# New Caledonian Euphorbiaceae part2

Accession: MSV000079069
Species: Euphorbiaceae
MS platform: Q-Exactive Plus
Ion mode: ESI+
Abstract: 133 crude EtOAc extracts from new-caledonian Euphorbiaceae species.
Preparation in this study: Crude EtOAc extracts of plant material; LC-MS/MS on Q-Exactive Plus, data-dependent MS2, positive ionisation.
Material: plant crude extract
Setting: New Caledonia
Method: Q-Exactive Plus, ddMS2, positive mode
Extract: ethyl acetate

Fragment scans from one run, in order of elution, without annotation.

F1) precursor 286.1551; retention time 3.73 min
192.113:7
227.118:6
228.113:4
230.165:27
243.136:78
244.143:28
258.160:68
259.163:5
268.144:5
286.155:100

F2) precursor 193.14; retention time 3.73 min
72.045:4
100.076:7
119.049:100
120.053:16
193.142:11

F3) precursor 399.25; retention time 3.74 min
254.129:6
312.171:12
338.186:6
352.238:7
363.204:9
370.249:16
371.251:6
380.233:100
381.238:45
399.247:99

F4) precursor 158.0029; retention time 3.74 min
55.935:20
78.998:19
97.008:28
106.992:100
115.964:14
117.960:7
125.003:88
128.951:25
135.945:12
146.961:7

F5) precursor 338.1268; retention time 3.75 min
64.091:17
178.098:17
202.097:7
216.150:7
218.129:100
232.144:8
242.129:22
260.139:13
296.114:43
338.124:29

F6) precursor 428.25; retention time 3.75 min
109.076:5
126.103:4
204.113:100
205.116:23
206.129:32
207.132:7
274.155:10
275.158:3

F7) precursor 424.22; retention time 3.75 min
172.087:2
206.129:21
207.132:5
218.092:100
219.096:23

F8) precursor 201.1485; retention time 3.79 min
57.034:28
57.071:100
58.074:3
67.055:8
89.060:13
103.076:6
109.101:12
127.112:19
145.122:9
201.148:14

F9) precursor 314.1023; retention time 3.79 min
284.055:100
285.058:9
299.078:48
300.082:4
314.102:45

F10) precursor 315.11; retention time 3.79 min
284.055:100
285.058:31
286.061:2
299.078:41
300.082:16

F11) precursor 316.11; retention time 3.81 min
258.076:3
284.055:12
285.059:100
286.061:22
299.079:3
300.082:43
301.084:10
316.108:11

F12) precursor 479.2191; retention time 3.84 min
126.102:4
396.134:1
413.171:11
414.177:1
447.167:4
462.192:17
463.190:5
464.195:11
465.197:3
479.218:100

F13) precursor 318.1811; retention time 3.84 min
202.097:17
229.157:5
230.164:5
234.123:6
243.137:4
244.144:7
258.160:28
262.118:7
286.155:20
318.181:100

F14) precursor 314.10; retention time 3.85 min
84.081:14
109.076:3
110.060:4
152.082:5
200.118:4
284.055:100
285.058:9
299.078:48
300.082:5
314.102:44

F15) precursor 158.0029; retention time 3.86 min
55.935:20
78.998:19
97.008:30
106.992:100
115.964:14
117.960:7
125.003:94
128.951:24
135.945:12
146.961:6

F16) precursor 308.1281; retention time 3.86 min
81.070:1
266.081:1
278.081:21
279.084:2
290.117:1
293.105:6
294.106:1
308.128:100

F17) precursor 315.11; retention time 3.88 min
84.081:3
269.068:10
270.072:3
284.055:56
285.058:17
299.078:100
300.082:41
301.084:3
315.105:10

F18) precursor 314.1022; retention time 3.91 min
269.069:8
284.055:52
285.058:4
299.079:100
300.082:9
314.102:22

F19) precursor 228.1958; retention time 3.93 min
55.055:17
67.055:36
69.070:25
81.070:42
83.086:47
95.086:100
97.101:22
109.101:67
175.148:19
212.065:17

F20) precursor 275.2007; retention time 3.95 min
81.070:32
91.055:41
93.070:26
105.070:83
107.086:26
119.086:68
133.101:100
145.101:33
147.117:83
275.200:83

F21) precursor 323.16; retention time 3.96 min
67.055:4
241.097:6
256.108:31
257.111:8
277.133:14
278.137:4
279.112:8
305.128:72
306.131:26
323.158:100

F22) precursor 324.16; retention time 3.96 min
67.055:5
242.100:6
256.108:10
257.111:32
258.114:6
278.136:18
280.116:10
306.132:100
307.134:27
324.161:93

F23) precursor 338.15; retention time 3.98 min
84.081:6
110.060:11
152.118:20
179.105:12
180.077:13
180.113:22
181.084:18
279.113:11
296.139:17
338.150:100

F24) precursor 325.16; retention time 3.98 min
67.055:4
243.103:5
257.113:18
258.114:27
279.140:16
281.119:9
307.135:100
308.137:16
309.137:4
325.164:60

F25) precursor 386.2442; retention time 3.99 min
84.081:11
126.103:4
177.128:5
204.113:18
232.170:95
233.173:8
340.238:25
358.249:5
368.233:17
386.244:100

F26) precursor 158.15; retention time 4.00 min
55.935:21
78.998:21
97.008:26
102.092:8
106.992:100
117.960:10
125.003:86
128.951:27
135.946:13
146.961:7

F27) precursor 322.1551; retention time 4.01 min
67.055:1
241.097:1
256.108:10
257.112:1
277.134:5
279.111:3
305.128:26
306.132:3
307.132:1
322.155:100

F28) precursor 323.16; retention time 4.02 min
67.055:4
241.097:6
256.108:34
257.112:6
277.134:17
278.137:4
279.112:9
305.128:82
306.131:28
323.158:100

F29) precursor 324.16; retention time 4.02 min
67.055:5
242.101:5
256.108:12
257.112:34
258.114:5
278.137:17
280.116:10
306.132:100
307.134:25
324.162:94

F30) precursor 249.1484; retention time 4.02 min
67.055:75
79.055:36
81.070:100
91.055:35
93.070:49
95.086:66
105.070:37
107.050:29
119.086:54
133.101:33

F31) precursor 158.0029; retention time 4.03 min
55.935:18
78.998:20
97.008:27
102.092:8
106.992:100
115.964:15
117.960:8
125.003:85
128.951:23
135.945:11

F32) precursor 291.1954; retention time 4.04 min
79.055:34
81.070:44
93.070:28
107.086:32
109.065:50
119.086:45
131.086:28
135.080:100
145.101:38
147.080:40

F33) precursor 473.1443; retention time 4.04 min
63.914:7
126.103:11
149.023:100
175.039:16
193.050:50
341.066:52
359.076:29
385.092:52
386.094:8
429.118:22

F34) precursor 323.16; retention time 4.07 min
63.957:5
67.055:5
241.096:6
256.108:34
257.111:7
277.133:14
279.112:9
305.128:79
306.131:26
323.158:100

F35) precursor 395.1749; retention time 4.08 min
98.097:100
126.103:2
182.154:15
311.117:51
312.119:4
395.175:2

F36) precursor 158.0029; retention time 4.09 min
55.935:16
74.938:6
78.998:20
97.008:30
106.992:100
115.964:15
117.960:9
125.003:94
128.951:23
135.945:10

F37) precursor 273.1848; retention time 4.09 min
57.034:42
109.065:44
131.086:48
145.101:98
157.101:58
159.117:45
203.107:70
213.163:54
231.174:48
273.185:100

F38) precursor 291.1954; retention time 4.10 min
57.034:100
67.055:32
81.070:31
91.055:42
93.070:33
109.065:40
117.070:35
131.085:35
135.080:54
145.101:33

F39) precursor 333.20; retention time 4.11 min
60.045:4
80.024:6
147.079:5
217.119:32
257.151:6
301.177:100
302.093:4
302.181:5
315.154:5
333.200:6

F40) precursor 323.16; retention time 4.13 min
64.052:8
67.055:6
241.098:6
256.108:31
257.112:7
277.134:14
279.112:9
305.128:74
306.131:27
323.158:100

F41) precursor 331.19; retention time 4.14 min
95.086:2
285.852:9
300.051:2
300.086:98
301.090:100
302.091:11
315.110:11
316.113:15
331.187:11

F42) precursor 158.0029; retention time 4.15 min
55.935:17
78.997:20
97.008:30
106.992:100
115.964:16
117.960:9
125.003:98
128.951:22
135.945:10
146.961:6

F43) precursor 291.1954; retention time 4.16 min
55.055:50
67.055:55
79.055:57
81.070:83
93.070:60
119.086:100
131.086:53
135.081:56
145.101:75
147.080:99

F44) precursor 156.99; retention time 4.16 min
53.940:3
74.938:28
78.997:19
92.948:8
97.008:33
106.992:92
115.964:83
125.003:100
126.956:5
133.975:14

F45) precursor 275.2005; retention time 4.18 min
69.070:32
81.070:44
91.055:52
93.070:36
105.070:89
107.086:35
119.086:80
133.101:100
147.117:76
275.200:99

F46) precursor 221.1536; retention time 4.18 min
79.055:39
81.070:48
93.070:95
95.086:37
105.070:36
107.086:100
119.085:37
161.133:60
174.985:47
221.153:66

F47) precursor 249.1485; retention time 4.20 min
95.086:18
113.024:36
121.101:40
123.117:20
137.060:33
147.117:42
179.070:46
189.127:21
207.138:90
249.148:100

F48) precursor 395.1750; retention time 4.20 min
96.081:2
98.097:100
126.102:5
182.154:14
311.117:51
312.119:6

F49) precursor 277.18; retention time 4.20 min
67.055:6
81.070:15
93.070:8
95.086:8
107.086:7
109.065:7
111.044:12
121.101:7
135.117:6
137.060:100

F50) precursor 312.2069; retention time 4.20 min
67.055:2
81.070:2
98.097:1
105.071:1
197.107:11
214.134:1
246.160:5
294.198:1
295.180:6
312.207:100

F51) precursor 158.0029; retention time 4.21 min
55.935:17
74.938:8
78.998:20
97.008:29
106.992:100
115.964:18
117.960:9
125.003:94
128.951:21
135.945:11

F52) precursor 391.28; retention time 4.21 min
71.086:10
149.023:76
281.115:11
304.144:46
305.147:50
330.136:18
331.139:25
332.140:10
347.163:55
348.166:100

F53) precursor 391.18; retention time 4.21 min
149.023:42
281.115:11
304.144:65
305.147:29
330.136:27
331.140:16
332.140:11
347.163:100
348.166:63
391.184:42

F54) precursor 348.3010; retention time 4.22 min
60.056:100
69.070:25
81.070:50
93.070:19
95.086:11
107.086:12
135.117:15
194.165:33
196.181:12
348.300:12

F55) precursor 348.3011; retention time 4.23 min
60.056:100
69.070:23
72.056:11
81.070:48
93.070:19
95.086:11
107.086:10
135.117:13
194.165:26
196.181:9

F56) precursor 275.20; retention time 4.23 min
69.070:38
81.070:43
91.055:50
95.086:35
105.070:87
119.086:76
133.101:100
145.101:38
147.117:84
275.200:87

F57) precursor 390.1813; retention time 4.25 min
149.023:31
265.121:7
281.116:8
304.144:62
315.113:9
330.136:23
332.140:9
347.162:100
348.167:14
390.181:74

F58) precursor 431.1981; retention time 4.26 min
126.103:7
195.091:11
220.087:100
221.090:6
237.113:22
313.144:50
314.146:9
431.197:85

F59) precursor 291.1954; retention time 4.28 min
69.034:46
79.055:48
81.070:70
93.070:47
109.065:51
119.086:90
131.085:44
135.080:100
145.101:55
147.080:70

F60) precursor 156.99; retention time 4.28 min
72.938:3
74.938:29
78.998:17
92.948:9
97.008:31
106.992:90
115.964:96
125.003:100
126.956:5
133.975:16

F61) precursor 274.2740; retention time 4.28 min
57.071:4
70.066:3
88.076:11
102.092:3
105.070:4
106.087:10
119.086:3
133.101:4
256.263:11
274.274:100

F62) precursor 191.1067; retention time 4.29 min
61.011:4
105.963:9
121.065:5
135.080:37
145.101:10
163.028:5
163.112:19
173.096:19
176.083:11
191.107:100

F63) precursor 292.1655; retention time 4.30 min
69.034:100
79.055:33
81.070:50
107.086:34
119.086:48
135.080:53
180.113:34
206.129:46
274.155:87
292.166:52

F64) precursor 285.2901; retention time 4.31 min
86.097:2
131.049:9
181.049:100
182.053:6
233.900:3
240.232:73
241.236:7
285.290:7

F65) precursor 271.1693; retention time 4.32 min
57.034:5
67.055:6
117.070:6
135.080:6
159.080:100
160.084:6
173.096:7
185.096:12
211.112:6
271.169:66

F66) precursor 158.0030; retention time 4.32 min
55.935:16
74.938:7
78.998:20
97.008:29
106.992:100
115.964:18
117.960:11
125.003:97
128.951:19
135.945:9

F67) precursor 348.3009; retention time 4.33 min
60.056:100
69.070:17
72.056:7
81.070:33
93.070:21
95.086:11
107.086:19
196.181:15
212.176:9
348.300:10

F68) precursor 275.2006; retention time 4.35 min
81.070:42
91.055:56
93.070:35
105.070:90
107.086:35
119.086:90
133.101:100
145.101:38
147.117:85
275.200:98

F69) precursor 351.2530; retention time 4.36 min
81.070:72
93.070:86
105.070:69
107.086:76
119.086:88
133.101:84
135.117:64
147.117:100
161.132:66
259.206:95

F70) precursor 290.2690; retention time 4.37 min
56.050:17
58.066:15
67.055:10
74.061:25
88.076:11
109.101:18
118.086:13
122.081:17
242.248:100
290.269:75

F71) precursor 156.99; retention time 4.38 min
74.938:28
78.998:17
92.948:9
97.008:31
106.992:87
113.964:3
115.964:91
125.003:100
126.955:5
133.975:15

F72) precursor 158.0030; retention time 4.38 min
55.935:15
74.938:7
78.998:20
97.008:30
106.992:100
115.964:20
117.960:11
125.003:95
128.951:20
135.945:11

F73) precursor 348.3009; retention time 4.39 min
60.056:100
69.070:24
81.070:43
85.065:42
93.070:32
95.086:17
107.086:20
194.165:21
196.181:18
348.299:13

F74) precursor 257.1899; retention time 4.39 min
107.086:16
119.086:18
121.101:100
135.080:19
145.101:20
157.101:22
159.117:17
173.132:25
199.148:47
257.190:59

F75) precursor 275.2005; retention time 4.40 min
93.070:27
95.086:28
105.070:31
107.086:28
119.086:37
121.101:26
133.101:42
147.117:27
173.132:34
235.169:100

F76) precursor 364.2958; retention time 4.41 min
60.056:52
81.070:36
98.097:32
109.101:21
110.073:22
140.118:82
196.144:65
196.181:29
278.222:72
332.270:100

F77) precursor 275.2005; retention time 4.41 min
95.086:44
105.070:47
119.086:57
121.101:40
133.101:76
147.117:50
157.101:40
159.117:55
173.132:100
275.200:71

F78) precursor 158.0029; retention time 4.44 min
55.935:15
74.938:8
78.998:21
97.008:29
106.992:100
115.964:22
117.960:12
125.003:98
128.951:20
135.945:8

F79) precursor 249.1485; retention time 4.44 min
79.055:10
81.070:13
93.070:4
95.086:4
107.086:14
109.065:7
111.044:7
135.081:5
137.060:100
138.063:4

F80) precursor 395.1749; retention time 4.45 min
85.065:2
98.097:100
126.102:3
182.154:18
311.117:52
312.118:4

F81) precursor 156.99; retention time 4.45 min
74.938:30
78.998:15
92.948:9
97.008:26
106.992:82
113.964:3
115.964:100
125.003:88
126.955:3
133.975:18

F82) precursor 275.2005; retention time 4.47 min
81.070:39
91.055:49
93.070:35
95.086:35
105.070:93
119.086:85
133.101:100
145.101:37
147.117:91
275.200:99

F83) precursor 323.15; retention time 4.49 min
134.060:4
289.109:2
290.117:2
292.096:56
293.100:18
304.133:5
305.136:2
307.120:15
308.124:5
323.147:100

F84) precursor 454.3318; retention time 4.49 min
120.081:12
126.103:13
135.117:12
204.138:100
269.226:24
376.299:44
394.310:60
395.313:12
436.321:23
454.331:90

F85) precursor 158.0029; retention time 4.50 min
55.935:14
74.938:7
78.998:20
97.008:27
106.992:100
115.964:19
117.960:11
125.003:89
128.951:16
135.946:9

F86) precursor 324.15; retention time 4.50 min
134.060:3
290.113:3
292.097:7
293.100:74
294.103:17
305.136:8
306.140:2
308.124:20
309.126:5
324.150:100

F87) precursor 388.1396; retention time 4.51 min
212.071:25
227.094:14
255.089:73
256.096:15
268.060:40
282.076:100
282.112:39
284.092:81
286.071:25
356.113:10

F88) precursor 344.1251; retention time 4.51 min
67.055:2
89.060:2
93.071:2
206.130:1
240.232:38
241.236:7
314.079:39
315.083:2
329.103:23
344.126:100

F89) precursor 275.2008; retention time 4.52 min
81.070:36
91.055:47
93.070:31
105.070:76
119.086:73
133.101:100
145.101:30
147.117:64
159.117:32
275.201:84

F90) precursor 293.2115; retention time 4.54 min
67.055:29
69.070:27
71.086:32
81.070:40
95.049:34
95.086:33
107.086:46
119.086:26
151.112:100
275.200:31

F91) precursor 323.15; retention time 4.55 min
134.060:4
239.057:2
289.109:2
292.096:58
293.100:18
304.133:5
305.136:3
307.120:15
308.124:6
323.147:100

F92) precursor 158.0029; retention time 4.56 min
55.935:13
74.938:9
78.998:19
97.008:31
106.992:100
115.964:24
117.960:12
125.003:97
128.951:17
135.945:8

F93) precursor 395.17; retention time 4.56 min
98.097:100
126.103:4
182.154:17
311.117:54
335.216:4

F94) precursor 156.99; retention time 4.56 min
74.938:32
78.997:15
92.948:10
97.008:30
106.992:85
113.964:3
115.964:100
125.003:91
126.955:4
133.975:16

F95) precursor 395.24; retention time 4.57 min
96.081:4
98.097:100
99.100:4
126.103:3
182.154:16
311.117:53
312.120:6
395.239:5

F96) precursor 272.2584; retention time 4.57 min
57.071:14
58.066:30
71.086:8
93.070:3
95.086:3
100.076:25
104.071:53
145.100:3
237.164:3
272.258:100

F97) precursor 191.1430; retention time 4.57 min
71.050:46
105.963:44
107.086:81
109.101:77
121.101:61
131.086:57
133.101:56
163.027:39
173.132:73
191.143:100

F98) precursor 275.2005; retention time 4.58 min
81.070:35
91.055:48
93.070:28
95.086:30
105.070:82
107.086:30
119.086:81
133.101:100
147.117:73
275.200:76

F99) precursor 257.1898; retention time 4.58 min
121.101:100
131.085:26
135.080:17
145.101:47
157.101:25
159.117:25
173.133:20
199.148:35
239.179:20
257.190:50

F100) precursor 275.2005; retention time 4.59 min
79.055:43
81.070:53
91.054:47
93.070:60
105.070:86
107.086:50
119.086:82
133.101:100
147.117:71
275.200:62

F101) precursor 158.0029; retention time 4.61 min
55.935:14
74.938:8
78.997:19
97.008:31
106.992:100
115.964:22
117.959:12
125.002:99
128.951:16
135.945:8

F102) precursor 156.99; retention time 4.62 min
72.938:3
74.938:32
78.997:15
92.948:11
97.008:28
106.992:79
115.964:100
125.002:88
126.956:3
133.974:18

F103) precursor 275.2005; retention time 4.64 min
81.070:48
91.055:49
93.070:34
95.086:36
105.070:97
107.086:33
119.086:96
133.101:100
147.117:89
275.200:85

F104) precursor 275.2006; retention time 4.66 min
81.070:56
91.055:52
93.070:54
95.086:36
105.070:89
107.086:35
119.086:89
133.101:100
147.117:81
275.200:74

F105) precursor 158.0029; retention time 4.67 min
55.935:14
74.938:9
78.998:19
97.008:30
106.992:97
115.964:26
117.960:13
125.003:100
128.951:16
135.945:8

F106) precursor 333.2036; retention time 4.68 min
87.044:7
93.070:10
95.086:7
119.086:9
131.086:7
133.101:10
147.116:6
236.169:6
257.924:6
333.203:100

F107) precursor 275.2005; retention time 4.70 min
81.070:36
91.055:49
93.070:30
105.070:86
107.086:29
119.086:79
133.101:100
145.101:29
147.117:74
275.200:83

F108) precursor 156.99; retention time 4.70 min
74.938:31
78.997:13
92.948:9
97.008:22
106.992:68
113.964:2
115.964:100
125.003:76
126.955:3
133.975:16

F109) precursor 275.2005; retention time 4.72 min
67.055:33
81.070:41
91.055:52
93.070:37
95.086:34
105.070:94
119.086:74
133.101:100
147.117:72
275.200:57

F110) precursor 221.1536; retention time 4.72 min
93.070:7
107.086:8
119.086:10
121.101:9
133.101:18
151.075:15
161.132:61
174.985:14
179.143:9
221.153:100

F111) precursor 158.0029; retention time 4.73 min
55.935:13
74.938:7
78.997:18
97.008:31
106.992:95
115.964:23
117.960:12
125.003:100
128.951:16
135.945:7

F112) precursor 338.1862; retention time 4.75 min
81.070:7
93.070:5
239.082:9
256.108:95
257.110:7
272.102:5
272.138:5
293.128:5
321.123:11
338.186:100

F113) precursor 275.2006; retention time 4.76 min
81.070:37
91.055:47
93.070:33
95.086:28
105.070:72
119.086:75
133.101:100
145.101:31
147.117:53
275.200:76

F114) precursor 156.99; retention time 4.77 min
74.938:31
78.997:13
92.948:9
97.008:22
106.992:68
113.964:2
115.964:100
125.003:74
126.955:2
133.975:17

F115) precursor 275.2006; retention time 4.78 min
81.070:41
91.055:52
93.070:40
95.086:34
105.070:86
107.086:32
119.086:79
133.101:100
147.117:62
275.200:54

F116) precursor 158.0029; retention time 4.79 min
55.935:11
74.938:9
78.997:18
97.008:31
106.992:90
115.964:27
117.960:14
125.003:100
128.951:14
135.945:7

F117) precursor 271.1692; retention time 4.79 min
93.070:40
109.065:80
135.080:49
143.085:33
169.101:37
171.117:69
195.117:96
211.148:47
213.127:100
271.170:41

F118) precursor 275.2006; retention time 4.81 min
81.070:30
91.055:45
93.070:23
95.086:22
105.070:75
119.086:71
133.101:100
145.101:25
147.117:60
275.201:65
